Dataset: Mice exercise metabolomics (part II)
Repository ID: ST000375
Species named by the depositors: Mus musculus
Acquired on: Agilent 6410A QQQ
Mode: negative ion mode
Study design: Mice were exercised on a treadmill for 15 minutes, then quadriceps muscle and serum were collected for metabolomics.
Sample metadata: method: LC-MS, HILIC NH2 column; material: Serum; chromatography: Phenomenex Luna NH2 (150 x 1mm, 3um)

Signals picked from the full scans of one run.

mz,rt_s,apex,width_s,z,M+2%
806.990,1570,8.1e2,49,-,-
191.024,1570,7.2e2,16,-,-
256.240,1570,6.7e2,7,-,-
160.846,1571,1.5e3,62,-,-
176.048,1571,1.4e3,22,-,-
395.870,1571,1.2e3,30,-,-
370.870,1571,8.8e2,16,-,-
442.872,1572,9.9e2,67,-,-
209.070,1572,9.8e2,12,-,-
221.847,1572,6.8e2,21,-,-
350.864,1573,7.7e2,23,-,-
441.875,1573,7.6e2,8,-,-
366.890,1574,1.2e3,24,-,-
456.834,1575,9.1e2,32,-,-
372.974,1575,6.8e2,25,-,-
276.937,1576,1.3e3,20,-,-
352.862,1576,1.2e3,20,-,-
253.022,1576,7.0e2,9,-,-
155.951,1578,1.5e3,50,-,-
196.909,1578,1.3e3,39,-,-
380.910,1578,1.3e3,28,-,-
177.043,1578,7.5e2,16,-,-
272.886,1579,1.7e3,17,-,-
176.051,1579,1.6e3,14,-,-
293.893,1579,8.4e2,23,-,-
260.922,1580,1.4e3,29,-,-
331.922,1580,1.1e3,68,-,-
194.911,1581,1.1e3,19,-,-
329.926,1581,1.0e3,43,-,-
380.906,1582,1.1e3,14,-,-
209.940,1583,1.8e3,46,-,-
397.867,1583,1.2e3,8,-,-
219.851,1583,7.7e2,12,-,-
285.053,1583,6.9e2,12,-,-
256.242,1583,6.5e2,10,-,-
214.918,1584,1.8e3,37,-,-
332.921,1584,1.8e3,12,-,-
272.890,1584,1.3e3,10,-,-
370.874,1584,8.5e2,22,-,-
255.825,1585,1.3e3,33,-,-
274.887,1585,9.9e2,7,-,-
191.024,1585,6.9e2,8,-,-
477.264,1585,6.8e2,69,-,-
195.815,1586,1.5e3,26,-,-
311.915,1587,1.6e3,14,-,-
176.047,1587,1.4e3,10,-,-
257.822,1587,1.1e3,15,-,-
880.022,1588,7.1e2,73,-,-
518.857,1589,9.3e2,12,-,-
534.818,1589,8.1e2,12,-,-
116.968,1589,7.6e2,22,-,-
198.959,1590,1.4e3,37,-,-
162.843,1590,1.3e3,53,-,-
212.934,1590,8.3e2,11,-,-
261.062,1593,1.4e3,50,-,-
208.076,1593,1.2e3,34,-,-
489.278,1593,7.0e2,13,-,-
318.895,1594,8.9e2,11,-,-
329.927,1596,1.0e3,34,-,-
199.815,1597,1.2e3,9,-,-
208.080,1597,1.1e3,10,-,-
370.875,1597,7.7e2,14,-,-
439.884,1597,7.4e2,25,-,-
635.367,1597,6.6e2,8,-,-
352.861,1598,8.3e2,20,-,-
339.042,1598,7.7e2,20,-,-
177.047,1598,7.4e2,13,-,-
470.261,1598,7.3e2,16,-,-
337.906,1599,1.8e3,23,-,-
276.942,1599,1.5e3,9,-,-
156.954,1599,1.1e3,14,-,-
442.875,1599,8.5e2,6,-,-
193.066,1599,8.5e2,9,-,-
261.066,1600,1.5e3,9,-,-
260.930,1600,1.3e3,9,-,-
162.847,1600,1.2e3,14,-,-
366.896,1600,1.2e3,7,-,-
338.908,1600,1.1e3,20,-,-
290.915,1600,9.4e2,13,-,-
380.915,1600,9.1e2,9,-,-
256.243,1600,7.5e2,6,-,-
194.915,1601,1.5e3,17,-,-
260.924,1601,1.2e3,12,-,-
230.919,1601,8.7e2,27,-,-
276.937,1602,1.4e3,31,-,-
318.890,1602,8.0e2,8,-,-
186.981,1603,1.1e3,39,-,-
365.892,1603,7.1e2,12,-,-
357.005,1603,6.8e2,19,-,-
314.910,1604,1.7e3,9,-,-
259.926,1604,1.5e3,19,-,-
395.869,1604,6.8e2,10,-,-
663.365,1605,7.6e2,14,-,-
219.851,1606,1.6e3,15,-,-
366.891,1606,1.3e3,12,-,-
174.067,1606,1.2e3,31,-,-
211.937,1606,1.1e3,9,-,-
268.907,1606,9.3e2,27,-,-
504.287,1606,7.6e2,9,-,-
155.954,1608,1.6e3,14,-,-
194.912,1608,1.4e3,9,-,-
194.941,1608,1.1e3,10,-,-
209.074,1608,8.0e2,15,-,-
479.266,1608,7.8e2,8,-,-
294.897,1608,7.7e2,13,-,-
380.912,1608,7.6e2,19,-,-
299.827,1609,2.0e3,46,-,-
663.353,1609,1.0e3,34,-,-
637.353,1609,8.5e2,13,-,-
315.262,1609,8.3e2,10,-,-
447.276,1610,1.2e3,17,-,-
271.163,1610,9.2e2,10,-,-
472.250,1610,8.5e2,11,-,-
248.050,1610,8.2e2,10,-,-
636.362,1610,7.3e2,53,-,-
473.283,1610,6.6e2,13,-,-
449.296,1611,1.3e3,41,1,-
505.282,1611,1.1e3,31,-,-
116.967,1611,9.2e2,15,-,-
519.278,1611,7.9e2,26,-,-
230.924,1611,6.8e2,17,-,-
442.876,1611,6.7e2,14,-,-
478.272,1611,6.6e2,29,-,-
501.277,1612,1.3e3,9,-,-
156.956,1612,1.1e3,26,-,-
529.296,1612,9.4e2,26,-,-
331.109,1612,7.2e2,12,-,-
591.343,1612,6.7e2,29,-,-
444.249,1613,1.2e3,30,-,-
416.274,1613,1.1e3,17,-,-
661.378,1613,1.1e3,43,-,-
285.059,1613,9.1e2,8,-,-
141.022,1613,7.6e2,12,-,-
197.820,1614,1.6e3,10,-,-
477.273,1614,1.4e3,15,-,-
513.304,1614,1.1e3,14,-,-
517.280,1614,8.0e2,21,-,-
250.990,1614,7.1e2,7,-,-
486.264,1614,6.8e2,17,-,-
380.988,1615,1.4e3,17,-,-
501.270,1615,1.3e3,19,-,-
339.046,1615,1.1e3,21,-,-
470.265,1615,1.1e3,27,-,-
289.916,1615,1.0e3,22,-,-
143.120,1615,9.9e2,24,-,-
423.286,1615,9.3e2,26,-,-
502.274,1615,8.0e2,10,-,-
432.275,1615,6.8e2,18,-,-
479.278,1615,6.7e2,21,-,-
489.285,1616,2.0e3,51,1,-
280.992,1616,1.3e3,16,-,-
221.850,1616,1.2e3,27,-,-
209.072,1616,1.1e3,10,-,-
394.981,1616,9.9e2,7,-,-
434.297,1616,8.1e2,7,-,-
173.086,1616,7.0e2,12,-,-
530.317,1616,6.9e2,40,-,-
527.285,1616,6.9e2,21,-,-
283.270,1617,1.7e3,24,-,-
380.980,1617,1.6e3,14,-,-
196.910,1617,1.5e3,21,-,-
461.283,1617,1.3e3,39,-,-
260.929,1617,1.2e3,16,-,-
444.978,1617,1.1e3,7,-,-
193.063,1617,1.0e3,13,-,-
192.076,1617,9.2e2,28,-,-
517.287,1617,8.5e2,22,-,-
609.364,1617,6.6e2,7,-,-
271.168,1618,1.7e3,20,-,-
494.974,1618,1.5e3,8,-,-
430.980,1618,1.3e3,8,-,-
311.918,1618,1.1e3,6,-,-
134.907,1618,1.1e3,10,-,-
1040.037,1618,9.7e2,10,-,-
193.067,1618,9.4e2,8,-,-
472.257,1618,7.3e2,14,-,-
291.114,1618,6.9e2,26,-,-
194.921,1619,2.0e3,10,-,-
594.970,1619,1.4e3,10,-,-
544.970,1619,1.1e3,12,-,-
637.357,1619,9.6e2,32,-,-
480.975,1619,7.7e2,12,-,-
502.263,1619,7.7e2,13,-,-
253.025,1619,7.5e2,8,-,-
325.026,1620,1.9e3,16,-,-
199.177,1620,1.6e3,42,-,-
488.290,1620,1.2e3,28,-,-
274.891,1620,9.8e2,27,-,-
198.961,1620,8.4e2,12,-,-
651.354,1620,7.2e2,18,-,-
513.306,1621,9.6e2,10,-,-
581.374,1621,9.2e2,46,-,-
446.244,1621,8.4e2,14,-,-
434.303,1621,8.0e2,14,-,-
310.913,1622,1.9e3,14,-,-
261.065,1622,1.6e3,14,-,-
208.082,1622,1.4e3,16,-,-
332.926,1622,1.2e3,15,-,-
644.964,1622,1.1e3,7,-,-
162.848,1622,1.0e3,12,-,-
513.298,1622,8.7e2,39,-,-
345.096,1622,8.6e2,48,-,-
263.061,1622,8.4e2,28,-,-
236.190,1622,8.3e2,13,-,-
439.125,1622,8.2e2,7,-,-
407.284,1622,8.1e2,39,-,-
335.809,1622,7.0e2,21,-,-
545.300,1622,6.7e2,11,-,-
241.227,1623,1.3e3,12,-,-
192.080,1623,9.6e2,10,-,-
214.920,1624,1.7e3,32,-,-
233.051,1624,9.8e2,6,-,-
390.258,1624,9.3e2,34,-,-
529.295,1624,9.0e2,14,-,-
249.981,1624,8.7e2,22,-,-
499.286,1624,8.5e2,15,-,-
199.812,1624,7.9e2,14,-,-
365.896,1624,7.7e2,12,-,-
255.827,1625,1.8e3,31,-,-
285.110,1625,1.7e3,15,-,-
635.360,1625,1.5e3,26,-,-
219.853,1625,1.5e3,21,-,-
134.901,1625,1.5e3,18,-,-
463.278,1625,9.3e2,12,-,-
293.183,1625,9.3e2,7,-,-
116.968,1625,9.0e2,14,-,-
297.834,1626,2.0e3,22,-,-
366.897,1626,1.3e3,24,-,-
293.186,1626,8.7e2,21,-,-
198.965,1626,7.7e2,22,-,-
416.279,1626,7.5e2,12,-,-
459.309,1626,6.9e2,17,-,-
257.825,1627,1.9e3,31,-,-
211.937,1627,1.0e3,16,-,-
997.012,1627,9.4e2,94,-,-
162.844,1627,8.7e2,11,-,-
268.907,1628,1.0e3,6,-,-
192.075,1628,9.9e2,12,-,-
221.847,1628,9.4e2,29,-,-
214.926,1629,1.7e3,10,-,-
221.854,1629,1.2e3,10,-,-
212.942,1629,1.0e3,7,-,-
290.916,1629,9.7e2,52,-,-
177.053,1629,9.0e2,13,-,-
430.983,1629,7.5e2,7,-,-
511.286,1629,6.7e2,15,-,-
171.151,1630,1.8e3,15,-,-
174.069,1630,1.0e3,18,-,-
259.932,1630,9.6e2,13,-,-
115.087,1630,9.4e2,24,-,-
644.969,1630,8.9e2,9,-,-
274.066,1630,8.7e2,15,-,-
263.065,1630,7.7e2,10,-,-
271.097,1630,7.0e2,10,-,-
209.076,1631,1.1e3,24,-,-
195.044,1631,1.0e3,7,-,-
337.909,1631,1.0e3,23,-,-
327.024,1631,8.5e2,23,-,-
486.254,1631,6.8e2,12,-,-
473.284,1631,6.7e2,21,-,-
867.561,1632,8.3e2,8,-,-
841.541,1632,6.9e2,7,-,-
842.546,1633,8.3e2,17,1,-
607.385,1633,8.0e2,51,-,-
273.166,1633,7.1e2,25,-,-
519.280,1633,6.7e2,37,-,-
197.812,1634,1.7e3,15,-,-
259.927,1634,1.3e3,33,-,-
470.259,1634,1.0e3,35,-,-
444.245,1634,9.4e2,20,-,-
338.902,1634,8.8e2,29,-,-
273.160,1634,7.3e2,15,-,-
285.106,1635,1.8e3,8,-,-
866.559,1635,1.5e3,16,-,-
171.145,1635,1.3e3,35,-,-
840.537,1635,1.0e3,13,-,-
515.295,1635,9.7e2,10,-,-
494.969,1635,8.7e2,5,-,-
791.544,1635,7.3e2,28,-,-
174.961,1636,1.8e3,5,-,-
134.899,1636,1.2e3,5,-,-
377.087,1636,8.1e2,8,-,-
268.159,1636,7.4e2,5,-,-
173.963,1637,1.8e3,29,-,-
503.277,1637,1.2e3,15,-,-
248.048,1637,9.5e2,6,-,-
259.820,1637,6.6e2,6,-,-
404.235,1637,6.5e2,31,-,-
195.821,1638,1.3e3,8,-,-
311.913,1638,1.2e3,33,-,-
472.258,1638,7.7e2,30,-,-
459.306,1638,7.0e2,8,-,-
121.035,1638,6.8e2,21,-,-
227.210,1639,1.7e3,11,-,-
325.032,1639,1.6e3,7,-,-
280.990,1639,8.6e2,10,-,-
212.938,1639,7.3e2,6,-,-
380.980,1639,6.7e2,21,-,-
314.909,1640,1.4e3,14,-,-
332.924,1640,9.4e2,6,-,-
366.892,1641,1.5e3,33,-,-
209.070,1641,1.2e3,18,-,-
248.055,1641,1.2e3,5,-,-
330.979,1641,1.0e3,47,-,-
116.970,1641,7.9e2,29,-,-
447.276,1641,6.8e2,28,-,-
365.891,1641,6.6e2,27,-,-
310.913,1642,1.8e3,7,-,-
272.891,1643,1.4e3,52,-,-
274.060,1643,1.1e3,14,-,-
260.929,1643,6.5e2,8,-,-
289.914,1645,1.3e3,23,-,-
1040.037,1645,1.0e3,49,-,-
199.811,1645,9.3e2,30,-,-
230.990,1645,7.6e2,9,-,-
263.059,1646,1.1e3,18,-,-
211.935,1646,1.0e3,11,-,-
276.937,1646,8.3e2,22,-,-
505.283,1646,7.8e2,9,-,-
299.823,1647,1.0e3,10,-,-
290.910,1647,9.9e2,9,-,-
160.846,1647,9.3e2,21,-,-
174.063,1647,9.3e2,11,-,-
297.827,1648,1.4e3,14,-,-
143.113,1648,1.3e3,29,-,-
256.241,1648,1.3e3,23,-,-
192.076,1648,8.9e2,12,-,-
416.273,1648,8.5e2,12,-,-
195.040,1649,1.0e3,16,-,-
280.989,1649,1.0e3,19,-,-
156.951,1649,7.6e2,19,-,-
129.097,1649,7.2e2,10,-,-
209.075,1650,1.3e3,9,-,-
174.065,1650,9.8e2,23,-,-
259.821,1650,7.8e2,10,-,-
339.038,1651,1.4e3,48,-,-
268.160,1651,7.0e2,19,-,-
250.985,1652,7.8e2,13,-,-
517.275,1652,7.0e2,32,-,-
138.026,1652,6.6e2,8,-,-
285.103,1653,2.0e3,13,-,-
59.019,1653,1.1e3,59,-,-
115.080,1653,9.9e2,19,-,-
461.280,1653,9.8e2,37,-,-
313.914,1653,7.2e2,19,-,-
136.895,1653,7.0e2,9,-,-
121.034,1653,6.9e2,4,-,-
330.085,1653,6.6e2,23,-,-
885.551,1654,2.0e3,26,1,-
331.921,1654,6.9e2,13,-,-
352.862,1654,6.9e2,30,-,-
227.207,1655,1.5e3,41,-,-
329.098,1655,9.1e2,22,-,-
275.114,1655,7.8e2,42,-,-
195.910,1655,7.3e2,27,-,-
762.505,1655,6.9e2,27,-,-
334.151,1655,6.8e2,24,-,-
332.919,1656,1.0e3,22,-,-
255.830,1657,1.4e3,16,-,-
115.084,1657,9.6e2,9,-,-
337.904,1657,9.4e2,23,-,-
335.911,1657,8.1e2,15,-,-
790.542,1658,1.5e3,42,-,-
214.921,1658,1.4e3,26,-,-
314.915,1658,1.3e3,14,-,-
762.514,1658,7.5e2,16,-,-
162.844,1659,9.7e2,22,-,-
134.903,1660,1.6e3,8,-,-
290.909,1660,1.1e3,13,-,-
248.052,1660,1.1e3,8,-,-
274.058,1660,1.0e3,17,-,-
257.823,1661,1.5e3,14,-,-
255.825,1661,1.3e3,12,-,-
193.060,1661,1.3e3,39,-,-
694.959,1661,9.6e2,38,-,-
219.851,1661,9.3e2,9,-,-
842.540,1661,9.2e2,9,1,-
268.906,1661,8.3e2,13,-,-
417.078,1662,1.0e3,46,-,-
209.072,1663,1.0e3,13,-,-
230.994,1663,8.8e2,18,-,-
208.078,1664,1.7e3,41,-,-
263.061,1664,1.1e3,13,-,-
271.166,1664,9.8e2,16,-,-
221.850,1664,7.8e2,8,-,-
136.898,1664,7.0e2,11,-,-
256.242,1665,1.2e3,13,-,-
880.024,1665,7.4e2,42,-,-
129.099,1665,7.1e2,11,-,-
982.997,1666,1.5e3,221,-,-
177.045,1666,1.3e3,17,-,-
192.072,1666,7.1e2,20,-,-
350.862,1666,6.7e2,10,-,-
791.548,1667,7.9e2,18,-,-
155.953,1667,7.5e2,14,-,-
134.899,1668,1.6e3,13,-,-
272.887,1668,1.5e3,9,-,-
299.822,1668,7.7e2,6,-,-
121.031,1668,7.7e2,6,-,-
156.950,1668,7.3e2,6,-,-
